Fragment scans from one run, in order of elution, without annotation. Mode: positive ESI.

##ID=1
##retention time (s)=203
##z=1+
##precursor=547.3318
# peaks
547.3328 ... 18
503.3068 ... 2
283.1745 ... 3
221.1385 ... 6
177.1120 ... 32
175.0966 ... 4
133.0859 ... 94
131.0706 ... 4
89.0602 ... 100
87.0445 ... 9

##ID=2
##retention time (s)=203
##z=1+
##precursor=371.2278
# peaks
371.2273 ... 42
327.2010 ... 5
283.1747 ... 6
239.1484 ... 2
221.1383 ... 5
177.1120 ... 31
133.0859 ... 94
131.0701 ... 2
89.0602 ... 100
87.0445 ... 3

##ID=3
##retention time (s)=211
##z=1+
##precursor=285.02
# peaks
285.0203 ... 37
156.0112 ... 100
130.0168 ... 2
108.0447 ... 12
92.0499 ... 8

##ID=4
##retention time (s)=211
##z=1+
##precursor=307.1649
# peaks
307.1642 ... 14
290.1377 ... 5
289.1541 ... 19
272.1275 ... 4
184.0965 ... 5
182.0811 ... 50
170.0808 ... 6
166.0861 ... 4
164.0704 ... 100
152.0704 ... 12
150.0550 ... 3
138.0913 ... 19
136.0756 ... 8
126.0914 ... 4
124.0757 ... 7
89.0601 ... 4

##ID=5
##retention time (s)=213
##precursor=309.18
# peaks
309.1805 ... 53
291.1698 ... 100
189.0579 ... 2
184.0970 ... 5
166.0863 ... 19
133.0860 ... 3
126.0914 ... 62
107.0858 ... 19
89.0602 ... 4
83.0861 ... 9

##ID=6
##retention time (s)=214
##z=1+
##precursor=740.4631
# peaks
740.4625 ... 41
723.4366 ... 39
679.4114 ... 2
397.2425 ... 2
353.2165 ... 3
309.1902 ... 3
283.1748 ... 3
265.1642 ... 3
221.1380 ... 9
219.1225 ... 3
177.1120 ... 35
175.0964 ... 6
133.0859 ... 92
131.0703 ... 8
117.0912 ... 3
89.0602 ... 100
87.0445 ... 18

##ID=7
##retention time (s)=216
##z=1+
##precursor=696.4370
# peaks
696.4372 ... 47
679.4105 ... 48
635.3872 ... 2
591.3572 ... 2
441.2687 ... 3
397.2437 ... 3
353.2170 ... 4
327.2017 ... 2
309.1906 ... 5
283.1747 ... 4
265.1638 ... 3
221.1381 ... 10
219.1223 ... 4
177.1120 ... 38
175.0966 ... 7
133.0860 ... 100
131.0705 ... 8
117.0912 ... 3
89.0602 ... 100
87.0446 ... 17

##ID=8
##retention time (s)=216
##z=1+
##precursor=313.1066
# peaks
313.1065 ... 15
295.0962 ... 100
277.0855 ... 24
271.0961 ... 5
267.1016 ... 4
253.0855 ... 13
219.0648 ... 4
201.0546 ... 3
149.0597 ... 29
147.0440 ... 38
121.0286 ... 3

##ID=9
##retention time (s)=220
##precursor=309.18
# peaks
309.1805 ... 96
291.1698 ... 100
184.0967 ... 22
166.0861 ... 35
133.0857 ... 2
130.0861 ... 3
126.0914 ... 77
117.0548 ... 3
96.0447 ... 12
89.0601 ... 3
86.0970 ... 2
83.0860 ... 10

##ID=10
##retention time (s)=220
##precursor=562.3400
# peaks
562.3435 ... 18
545.3167 ... 19
219.1226 ... 8
177.1121 ... 8
133.0859 ... 22
131.0703 ... 5
89.0602 ... 22
87.0446 ... 100

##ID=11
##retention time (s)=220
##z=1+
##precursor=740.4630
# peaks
740.4626 ... 36
723.4366 ... 38
679.4116 ... 2
397.2430 ... 2
353.2173 ... 3
327.2001 ... 3
309.1901 ... 3
283.1743 ... 3
221.1380 ... 7
219.1215 ... 3
177.1120 ... 37
175.0965 ... 8
133.0859 ... 92
131.0702 ... 8
117.0912 ... 3
89.0602 ... 100
87.0446 ... 19
83.0497 ... 2
81.0340 ... 3

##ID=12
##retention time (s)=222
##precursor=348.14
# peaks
348.1440 ... 2
313.1066 ... 13
295.0961 ... 19
285.1118 ... 100
267.1012 ... 18
225.0907 ... 21
189.0543 ... 5
107.0494 ... 33

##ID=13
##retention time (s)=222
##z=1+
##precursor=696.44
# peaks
696.4373 ... 40
679.4103 ... 48
635.3839 ... 3
353.2157 ... 3
327.1989 ... 3
309.1899 ... 3
283.1745 ... 3
265.1640 ... 3
221.1380 ... 8
219.1215 ... 2
177.1120 ... 38
175.0964 ... 7
133.0859 ... 93
131.0852 ... 2
131.0701 ... 7
117.0911 ... 3
95.0494 ... 2
89.0602 ... 100
87.0445 ... 17
83.0496 ... 4
81.0340 ... 5
79.0548 ... 3

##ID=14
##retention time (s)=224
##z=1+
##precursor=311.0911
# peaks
311.0907 ... 6
293.0804 ... 20
283.0962 ... 13
269.0804 ... 4
265.0855 ... 26
251.0699 ... 100
247.0748 ... 3
237.0906 ... 28
225.0907 ... 7
223.0751 ... 40
219.0800 ... 2
168.1015 ... 2
147.0439 ... 29
121.0285 ... 11

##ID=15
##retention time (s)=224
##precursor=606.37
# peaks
606.3698 ... 23
589.3423 ... 20
221.1377 ... 2
219.1224 ... 10
177.1120 ... 10
175.0964 ... 2
133.0859 ... 24
131.0703 ... 6
89.0602 ... 24
87.0446 ... 100

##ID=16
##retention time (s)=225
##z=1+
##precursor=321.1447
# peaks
321.1429 ... 2
304.1175 ... 100
303.1646 ... 2
303.1337 ... 67
286.1072 ... 7
285.1830 ... 2
285.1230 ... 13
259.1437 ... 4
258.1122 ... 25
257.1281 ... 48

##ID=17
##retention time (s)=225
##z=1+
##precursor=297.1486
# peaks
279.1372 ... 54
269.1515 ... 17
261.1250 ... 18
251.1424 ... 72
237.1271 ... 100
235.1113 ... 14
223.1119 ... 14
183.0802 ... 11
173.0961 ... 53
171.0799 ... 16
161.0959 ... 13
147.0803 ... 65
145.0647 ... 22
143.0856 ... 18
137.0598 ... 16
135.0804 ... 53
133.0859 ... 32
133.0647 ... 17
121.0650 ... 70
103.0394 ... 16
93.0702 ... 11
89.0602 ... 46

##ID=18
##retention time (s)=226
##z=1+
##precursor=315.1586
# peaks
315.1589 ... 68
297.1483 ... 100
297.1029 ... 10
279.1373 ... 34
269.1536 ... 13
255.1375 ... 10
251.1427 ... 38
237.1271 ... 35
227.1425 ... 9
225.0910 ... 11
223.1117 ... 7
175.0753 ... 11
173.0959 ... 64
171.0801 ... 16
161.0959 ... 10
147.0803 ... 66
145.0646 ... 57
143.0854 ... 9
137.0594 ... 9
133.0647 ... 9
123.0805 ... 8
121.0649 ... 35

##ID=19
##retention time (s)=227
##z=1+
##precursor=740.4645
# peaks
740.4640 ... 45
723.4365 ... 43
420.2508 ... 6
327.2023 ... 3
283.1743 ... 5
221.1378 ... 10
177.1120 ... 38
175.0965 ... 7
133.0859 ... 100
131.0857 ... 5
131.0705 ... 8
125.0599 ... 4
105.0703 ... 4
95.0861 ... 4
95.0495 ... 6
93.0704 ... 4
89.0602 ... 100
87.0445 ... 19
83.0496 ... 10
81.0704 ... 4
81.0340 ... 13
79.0547 ... 8

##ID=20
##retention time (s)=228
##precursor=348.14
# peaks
348.1442 ... 4
313.1066 ... 31
295.0961 ... 100
285.1116 ... 7
267.1012 ... 12
249.0907 ... 2

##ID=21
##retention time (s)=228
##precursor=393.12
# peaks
393.1226 ... 100
365.0910 ... 14
284.1266 ... 1
256.0952 ... 1
221.1375 ... 1
199.1254 ... 1
177.1120 ... 2
155.0989 ... 1
150.0264 ... 1
149.0235 ... 1
133.0859 ... 4
89.0649 ... 1
89.0587 ... 4
80.0536 ... 1

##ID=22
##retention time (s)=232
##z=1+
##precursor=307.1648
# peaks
307.1651 ... 45
290.1382 ... 57
289.1542 ... 100
272.1277 ... 45
262.1430 ... 2
244.1328 ... 10
230.1171 ... 6
182.0812 ... 3
164.0704 ... 14
152.0705 ... 4
150.0549 ... 32
140.1070 ... 9
138.0913 ... 15
122.0602 ... 8
108.0445 ... 3
97.0651 ... 6

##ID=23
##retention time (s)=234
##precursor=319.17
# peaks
301.1540 ... 52
291.1698 ... 12
283.1432 ... 2
273.1593 ... 54
259.1435 ... 4
231.1491 ... 4
194.0810 ... 45
166.0861 ... 100
148.0755 ... 60
124.0757 ... 2

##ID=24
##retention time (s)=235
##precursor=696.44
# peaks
696.4372 ... 37
679.4101 ... 45
283.1748 ... 4
221.1382 ... 9
177.1120 ... 34
175.0962 ... 5
157.1011 ... 5
133.0859 ... 95
131.0854 ... 7
131.0704 ... 6
123.0805 ... 4
105.0702 ... 5
97.0653 ... 4
95.0495 ... 9
93.0703 ... 5
91.0546 ... 5
89.0602 ... 100
87.0446 ... 16
83.0498 ... 12
81.0704 ... 6
81.0341 ... 15
79.0548 ... 8

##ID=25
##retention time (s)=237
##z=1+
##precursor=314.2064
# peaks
314.2069 ... 76
297.1815 ... 3
297.1534 ... 3
296.0984 ... 7
269.1856 ... 90
268.1193 ... 3
243.1700 ... 100
223.1802 ... 46
197.1648 ... 22
183.1126 ... 13
155.1177 ... 91
132.1019 ... 5
127.1231 ... 15
126.0913 ... 3
112.1123 ... 4
110.0967 ... 11
86.0969 ... 10
84.0813 ... 12

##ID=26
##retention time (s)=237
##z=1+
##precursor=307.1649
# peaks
307.1646 ... 52
290.1385 ... 36
289.1542 ... 100
272.1276 ... 32
262.1435 ... 3
244.1328 ... 8
230.1178 ... 4
182.0807 ... 3
166.0872 ... 3
164.0704 ... 11
152.0706 ... 6
150.0548 ... 26
140.1068 ... 7
138.0913 ... 16
126.0918 ... 2
124.0764 ... 2
122.0601 ... 7
115.0755 ... 5
108.0454 ... 3
97.0652 ... 7

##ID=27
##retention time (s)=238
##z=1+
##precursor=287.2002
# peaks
287.2002 ... 100
269.1897 ... 22
251.1790 ... 5
241.1947 ... 34
241.1594 ... 3
231.1378 ... 4
213.1637 ... 4
199.1480 ... 3
191.1064 ... 4
187.1479 ... 3
179.1066 ... 3
165.0909 ... 3
161.1324 ... 3
159.1167 ... 3
156.0112 ... 3
147.1167 ... 3
145.1009 ... 2
115.0755 ... 3
109.1014 ... 7
105.0702 ... 3
95.0859 ... 4
81.0704 ... 4

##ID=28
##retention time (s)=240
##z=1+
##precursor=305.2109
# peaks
305.2109 ... 33
287.2001 ... 100
287.1354 ... 5
269.1896 ... 23
259.2052 ... 17
251.1789 ... 5
241.1947 ... 41
241.1588 ... 9
231.1375 ... 4
213.1635 ... 9
205.1583 ... 8
187.1479 ... 8
180.1014 ... 5
159.1168 ... 5
157.1007 ... 4
149.1324 ... 4
131.0854 ... 4
126.0915 ... 16
125.0838 ... 9
124.0756 ... 6
105.0701 ... 4
81.0705 ... 4

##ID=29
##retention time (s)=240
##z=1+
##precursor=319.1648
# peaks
319.1644 ... 26
301.1540 ... 60
291.1696 ... 11
283.1426 ... 2
273.1594 ... 58
259.1446 ... 3
231.1506 ... 3
194.0810 ... 52
178.0864 ... 2
166.0861 ... 100
149.0836 ... 2
148.0755 ... 68
124.0756 ... 3

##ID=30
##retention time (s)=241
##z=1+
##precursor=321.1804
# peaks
321.1804 ... 59
303.1699 ... 87
293.1855 ... 24
285.1593 ... 5
275.1750 ... 60
261.1596 ... 5
233.1646 ... 6
196.0967 ... 35
178.0861 ... 56
168.1018 ... 100
150.0912 ... 49
136.0756 ... 6
126.0914 ... 27
108.0810 ... 20
83.0861 ... 5

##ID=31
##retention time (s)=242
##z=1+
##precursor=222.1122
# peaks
222.1121 ... 15
204.1017 ... 5
194.1173 ... 100
176.1068 ... 5
164.0704 ... 3
148.1119 ... 27
138.0548 ... 77
120.0808 ... 2
113.0599 ... 14
110.0603 ... 34
95.0495 ... 5
94.0655 ... 7
82.0656 ... 27

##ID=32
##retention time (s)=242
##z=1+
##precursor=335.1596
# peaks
335.1566 ... 14
318.1948 ... 6
317.1791 ... 3
317.1473 ... 12
303.1333 ... 100
289.1540 ... 5
285.1228 ... 56
275.1385 ... 4
259.1436 ... 4
257.1281 ... 40
243.1117 ... 3
221.1382 ... 4
215.0729 ... 4
177.1124 ... 5
166.0861 ... 4
136.0755 ... 4
133.1010 ... 9
133.0860 ... 12
126.0915 ... 11
116.0708 ... 4
89.0602 ... 12
83.0861 ... 3

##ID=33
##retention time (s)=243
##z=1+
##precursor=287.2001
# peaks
287.2004 ... 100
269.1896 ... 20
251.1792 ... 3
241.1948 ... 32
241.1589 ... 6
231.1377 ... 3
213.1641 ... 6
191.1066 ... 4
187.1477 ... 4
185.1318 ... 3
179.1066 ... 3
165.0908 ... 3
159.1161 ... 3
156.0112 ... 9
133.1013 ... 2
131.0855 ... 3
115.0756 ... 3
109.1013 ... 7
107.0857 ... 4
105.0702 ... 3
95.0858 ... 5
81.0704 ... 3

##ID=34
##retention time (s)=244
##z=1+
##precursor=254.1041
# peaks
254.1042 ... 27
231.1016 ... 100
217.0860 ... 23

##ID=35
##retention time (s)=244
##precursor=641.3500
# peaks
484.2427 ... 4
321.1804 ... 100
303.1698 ... 24
293.1852 ... 7
275.1750 ... 11
196.0967 ... 5
178.0860 ... 5
168.1017 ... 13
150.0915 ... 4
83.0496 ... 2
81.0340 ... 3

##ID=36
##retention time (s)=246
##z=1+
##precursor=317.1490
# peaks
317.1488 ... 50
299.1383 ... 72
289.1542 ... 100
271.1436 ... 52
261.1589 ... 2
257.1279 ... 33
255.1488 ... 12
243.1487 ... 3
229.1332 ... 63
152.0705 ... 6

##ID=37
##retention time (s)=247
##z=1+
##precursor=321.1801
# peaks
321.1803 ... 54
303.1697 ... 86
293.1857 ... 24
275.1748 ... 58
261.1593 ... 4
233.1648 ... 5
215.1278 ... 15
196.0968 ... 39
178.0861 ... 50
168.1017 ... 100
150.0913 ... 41
136.0758 ... 6
126.0913 ... 26
108.0810 ... 19
83.0862 ... 5

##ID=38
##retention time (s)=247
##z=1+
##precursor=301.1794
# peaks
301.1802 ... 4
283.1688 ... 79
283.1053 ... 2
265.1582 ... 67
255.1127 ... 2
239.1424 ... 5
237.1272 ... 3
225.1270 ... 4
223.1115 ... 7
211.1115 ... 3
209.0958 ... 6
187.1115 ... 40
173.0959 ... 85
171.0802 ... 14
161.0959 ... 10
159.0801 ... 5
147.0803 ... 100
135.0803 ... 4
123.0804 ... 10
121.0649 ... 5
97.0651 ... 38
95.0859 ... 3

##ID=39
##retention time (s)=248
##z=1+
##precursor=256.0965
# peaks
256.0960 ... 7
228.1016 ... 100
210.0911 ... 27
182.0963 ... 28

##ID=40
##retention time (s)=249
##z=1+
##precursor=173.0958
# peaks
173.0959 ... 100
158.0724 ... 18
155.0852 ... 9
150.0139 ... 1
145.1011 ... 19
145.0646 ... 8
131.0856 ... 1
130.0779 ... 1
129.0699 ... 1
117.0699 ... 2
109.1013 ... 1
105.0702 ... 1
95.0860 ... 2
83.0861 ... 1

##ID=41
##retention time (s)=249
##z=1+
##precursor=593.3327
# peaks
593.3318 ... 100
469.2563 ... 7
468.2484 ... 14
345.1723 ... 1
344.1724 ... 40
343.1647 ... 15

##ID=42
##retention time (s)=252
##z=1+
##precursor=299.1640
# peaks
299.1638 ... 100
281.1531 ... 78
263.1424 ... 41
255.1373 ... 7
248.1190 ... 5
237.1269 ... 11
223.1113 ... 5
221.0959 ... 4
211.1115 ... 5
209.0958 ... 4
197.0958 ... 4
185.0955 ... 4
185.0595 ... 11
173.0960 ... 7
171.0802 ... 68
161.0961 ... 3
159.0803 ... 7
147.0801 ... 5
123.0805 ... 7
121.0649 ... 6
95.0859 ... 6
81.0705 ... 3

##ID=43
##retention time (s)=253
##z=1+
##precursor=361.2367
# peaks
361.2369 ... 90
343.2262 ... 73
325.2156 ... 16
315.2313 ... 97
307.2060 ... 3
297.2206 ... 11
297.1232 ... 2
287.2000 ... 100
285.1843 ... 3
279.2105 ... 4
269.1896 ... 17
251.1790 ... 20
243.1374 ... 2
217.1219 ... 6
185.1319 ... 2
145.1010 ... 2

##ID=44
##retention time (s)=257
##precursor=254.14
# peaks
254.1374 ... 56
236.1687 ... 5
236.1311 ... 5
231.1022 ... 65
219.1015 ... 71
217.0864 ... 23
208.1521 ... 6
194.0812 ... 100
191.1063 ... 43
169.0513 ... 4
134.0601 ... 6
98.1040 ... 4
85.0312 ... 4

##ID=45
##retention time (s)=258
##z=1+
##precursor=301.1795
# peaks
301.1794 ... 74
283.1687 ... 100
265.1582 ... 39
239.1427 ... 4
223.1120 ... 5
201.1270 ... 18
187.1115 ... 15
175.1115 ... 6
173.0959 ... 29
171.0801 ... 5
163.1114 ... 8
161.0958 ... 7
159.0801 ... 5
157.1009 ... 7
149.0960 ... 28
147.0803 ... 25
135.0803 ... 12
131.0855 ... 4
123.0804 ... 5
121.0649 ... 43
97.0652 ... 14
83.0497 ... 5

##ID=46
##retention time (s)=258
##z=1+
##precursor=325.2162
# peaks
325.2160 ... 100
307.2056 ... 17
295.2050 ... 4
267.1741 ... 18
265.1582 ... 3
225.1271 ... 8
213.1273 ... 3
211.1115 ... 6
199.1113 ... 3
187.1115 ... 5
185.0962 ... 4
182.0815 ... 3
173.0960 ... 13
171.0803 ... 17
165.1273 ... 9
161.0960 ... 4
159.0804 ... 4
151.1117 ... 3
147.1169 ... 4
147.0803 ... 23
111.0807 ... 7
107.0858 ... 7

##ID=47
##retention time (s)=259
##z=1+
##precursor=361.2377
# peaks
343.2271 ... 16
325.2158 ... 100
315.2316 ... 13
307.2054 ... 29
287.2005 ... 12
267.1740 ... 24
225.1274 ... 9
211.1120 ... 8
199.1114 ... 6
187.1119 ... 9
173.0960 ... 29
171.0803 ... 23
165.1273 ... 18
161.0961 ... 7
159.0803 ... 6
151.1115 ... 6
147.1168 ... 7
147.0804 ... 29
123.1171 ... 14
111.0807 ... 20
107.0860 ... 10
81.0704 ... 7

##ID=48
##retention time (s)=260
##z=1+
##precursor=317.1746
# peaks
317.1771 ... 7
299.1646 ... 100
299.1409 ... 7
281.1534 ... 36
271.1440 ... 6
263.1426 ... 28
253.1581 ... 13
239.1428 ... 17
237.1273 ... 8
185.0962 ... 8
173.0961 ... 37
171.0802 ... 33
167.1064 ... 6
161.0960 ... 6
159.0807 ... 10
153.0909 ... 13
147.0804 ... 55
145.0647 ... 47
135.0803 ... 12
133.0648 ... 7
121.0649 ... 22
93.0702 ... 6

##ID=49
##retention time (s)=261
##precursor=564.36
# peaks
547.4132 ... 3
547.3320 ... 68
503.2950 ... 3
459.2775 ... 4
371.2224 ... 2
358.1971 ... 15
353.2115 ... 3
327.2001 ... 4
283.1756 ... 5
265.1619 ... 3
245.1130 ... 13
239.1471 ... 3
221.1383 ... 9
207.1127 ... 6
177.1121 ... 42
175.0964 ... 4
133.0860 ... 100
131.0703 ... 6
117.0910 ... 3
102.0679 ... 4
89.0602 ... 100
87.0446 ... 11

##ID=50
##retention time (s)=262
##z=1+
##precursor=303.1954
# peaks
303.1951 ... 83
285.1846 ... 59
267.1740 ... 6
257.1897 ... 100
245.1534 ... 12
239.1792 ... 32
229.1946 ... 3
229.1587 ... 3
229.1226 ... 3
227.1428 ... 26
211.1477 ... 4
209.1322 ... 3
199.1479 ... 20
197.1324 ... 4
161.1323 ... 3
159.1167 ... 11
157.1009 ... 3
143.0854 ... 4
117.0700 ... 10
97.0651 ... 4
95.0859 ... 3
81.0704 ... 5

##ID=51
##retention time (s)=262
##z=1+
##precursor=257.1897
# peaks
257.1898 ... 100
239.1792 ... 47
229.1945 ... 3
211.1462 ... 5
199.1479 ... 18
197.1324 ... 15
185.1324 ... 5
183.1166 ... 6
161.1323 ... 9
159.1167 ... 29
157.1011 ... 7
147.1168 ... 2
143.0856 ... 4
141.0696 ... 3
131.0855 ... 2
119.0857 ... 3
117.0701 ... 3
111.0807 ... 2
105.0701 ... 3
97.0652 ... 8
95.0859 ... 4
81.0704 ... 10

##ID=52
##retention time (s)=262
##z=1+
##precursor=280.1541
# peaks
280.1544 ... 100
262.1433 ... 84
244.1386 ... 3
234.1709 ... 5
234.1486 ... 96
220.1328 ... 22
192.1380 ... 4
166.0864 ... 30
164.0700 ... 32
157.0955 ... 2
150.0261 ... 12
149.0230 ... 4
138.0558 ... 4
120.0809 ... 30
86.0966 ... 3

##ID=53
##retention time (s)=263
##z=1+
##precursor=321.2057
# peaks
303.1962 ... 29
285.1846 ... 50
275.2003 ... 3
267.1744 ... 4
257.1897 ... 100
245.1534 ... 9
239.1791 ... 30
229.1945 ... 3
229.1586 ... 3
227.1428 ... 26
211.1480 ... 4
199.1480 ... 23
197.1322 ... 4
168.1017 ... 4
161.1327 ... 3
159.1167 ... 9
157.1008 ... 3
150.0913 ... 3
143.0854 ... 4
117.0700 ... 12
95.0859 ... 3
81.0705 ... 6

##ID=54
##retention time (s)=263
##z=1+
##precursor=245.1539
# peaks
245.1535 ... 59
227.1432 ... 30
209.1327 ... 14
199.1480 ... 100
163.1482 ... 4
157.1016 ... 4
143.0856 ... 37
131.0855 ... 9
129.0700 ... 7
121.1012 ... 4
119.0854 ... 4
117.0701 ... 78
107.0859 ... 12
105.0702 ... 4
99.0809 ... 9
95.0859 ... 13
93.0703 ... 5
91.0547 ... 17
86.0969 ... 4
85.0654 ... 5
83.0860 ... 5
81.0704 ... 24

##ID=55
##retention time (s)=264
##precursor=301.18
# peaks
301.1797 ... 100
283.1689 ... 54
265.1583 ... 26
255.1741 ... 5
255.1135 ... 4
239.1422 ... 3
225.1276 ... 4
201.1272 ... 12
187.1116 ... 10
175.1116 ... 3
173.0960 ... 17
171.0800 ... 3
163.1116 ... 5
161.0959 ... 5
149.0961 ... 12
147.0803 ... 22
135.0804 ... 6
123.0805 ... 3
121.0649 ... 23
116.0708 ... 3
97.0652 ... 9
83.0497 ... 3

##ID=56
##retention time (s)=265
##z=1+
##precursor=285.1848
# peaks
285.1846 ... 100
267.1736 ... 11
257.1898 ... 16
249.1638 ... 3
239.1792 ... 29
229.1220 ... 9
211.1478 ... 5
203.1069 ... 3
199.1476 ... 3
197.1322 ... 5
183.1167 ... 4
159.1167 ... 4
157.1014 ... 3
156.0111 ... 4
145.1012 ... 3
131.0853 ... 3
119.0859 ... 3
109.1016 ... 3
107.0858 ... 3
95.0859 ... 5
93.0703 ... 3
81.0705 ... 5

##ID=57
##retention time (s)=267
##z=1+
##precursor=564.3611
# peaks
564.3677 ... 27
547.3320 ... 59
503.3060 ... 4
459.2868 ... 3
353.2198 ... 3
327.2008 ... 4
309.1928 ... 3
283.1747 ... 6
221.1383 ... 12
199.1242 ... 4
177.1120 ... 42
175.0965 ... 5
146.0938 ... 3
133.0859 ... 100
131.0703 ... 6
124.0811 ... 3
117.0913 ... 3
107.0705 ... 2
102.0678 ... 4
89.0602 ... 98
87.0446 ... 13
80.0549 ... 2

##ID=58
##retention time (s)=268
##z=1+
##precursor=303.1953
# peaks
303.1951 ... 100
285.1845 ... 25
267.1737 ... 5
257.1896 ... 34
257.1331 ... 2
245.1530 ... 4
241.1577 ... 1
239.1792 ... 11
229.1954 ... 2
229.1583 ... 1
227.1427 ... 9
199.1480 ... 6
189.1268 ... 1
177.1272 ... 1
161.1325 ... 1
159.1167 ... 2
143.0851 ... 1
131.0854 ... 1
117.0703 ... 3
109.0650 ... 6
97.0651 ... 15
81.0703 ... 2

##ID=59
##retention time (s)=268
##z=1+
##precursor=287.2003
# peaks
287.2001 ... 100
269.1896 ... 21
269.1167 ... 2
251.1791 ... 10
241.1950 ... 3
211.1480 ... 1
209.1323 ... 1
199.1481 ... 3
195.1166 ... 1
175.1114 ... 2
169.1009 ... 1
161.0959 ... 3
159.1167 ... 2
157.1012 ... 1
147.1167 ... 2
145.1010 ... 2
143.0853 ... 2
133.1010 ... 2
107.0858 ... 1
105.0700 ... 1
95.0860 ... 1
93.0703 ... 1

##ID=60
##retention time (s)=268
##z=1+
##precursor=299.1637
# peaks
299.1648 ... 82
281.1531 ... 100
281.0916 ... 3
263.1426 ... 50
253.1956 ... 3
253.1568 ... 8
239.1441 ... 5
237.1271 ... 4
187.0750 ... 7
177.0908 ... 38
175.0755 ... 22
173.0959 ... 11
171.0803 ... 11
159.0804 ... 6
147.0803 ... 26
145.0648 ... 5
135.0805 ... 4
133.0648 ... 4
123.0805 ... 53
121.0646 ... 6
95.0857 ... 7
81.0704 ... 4

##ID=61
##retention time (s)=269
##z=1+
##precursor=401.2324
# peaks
383.2212 ... 16
365.2106 ... 100
347.1997 ... 41
337.2147 ... 7
329.1895 ... 16
319.2049 ... 22
225.1271 ... 6
215.1426 ... 6
205.1219 ... 9
197.1324 ... 10
187.1479 ... 7
175.1117 ... 9
173.0960 ... 18
171.0803 ... 9
161.0954 ... 6
159.0806 ... 7
147.1165 ... 10
147.0802 ... 11
145.1012 ... 7
133.0859 ... 8
121.0650 ... 6
89.0602 ... 9

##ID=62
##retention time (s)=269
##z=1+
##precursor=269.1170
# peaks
269.1166 ... 100
251.2008 ... 1
251.1787 ... 2
251.1062 ... 34
227.1064 ... 2
175.0752 ... 38
163.0747 ... 1
159.1165 ... 1
149.0959 ... 1
147.0801 ... 1
145.1010 ... 1
144.0441 ... 2
133.1011 ... 1
133.0649 ... 1
131.0854 ... 1
121.0649 ... 4
107.0857 ... 1
107.0493 ... 2
95.0862 ... 1
81.0704 ... 1

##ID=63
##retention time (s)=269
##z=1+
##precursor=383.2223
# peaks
383.2227 ... 19
365.2107 ... 100
347.3028 ... 3
347.2001 ... 46
337.2153 ... 3
329.1889 ... 8
323.2011 ... 3
319.2041 ... 8
305.1893 ... 4
225.1280 ... 3
205.1223 ... 3
201.0911 ... 3
189.1273 ... 5
173.0960 ... 6
171.0800 ... 5
165.1273 ... 3
159.1166 ... 3
159.0800 ... 3
147.1168 ... 7
147.0801 ... 5
145.1010 ... 3
121.0649 ... 2

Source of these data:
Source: Homo sapiens
Mass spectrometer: Q Exactive
Material: feces
Method: Q Exactive
Study: AMG SeedGrant
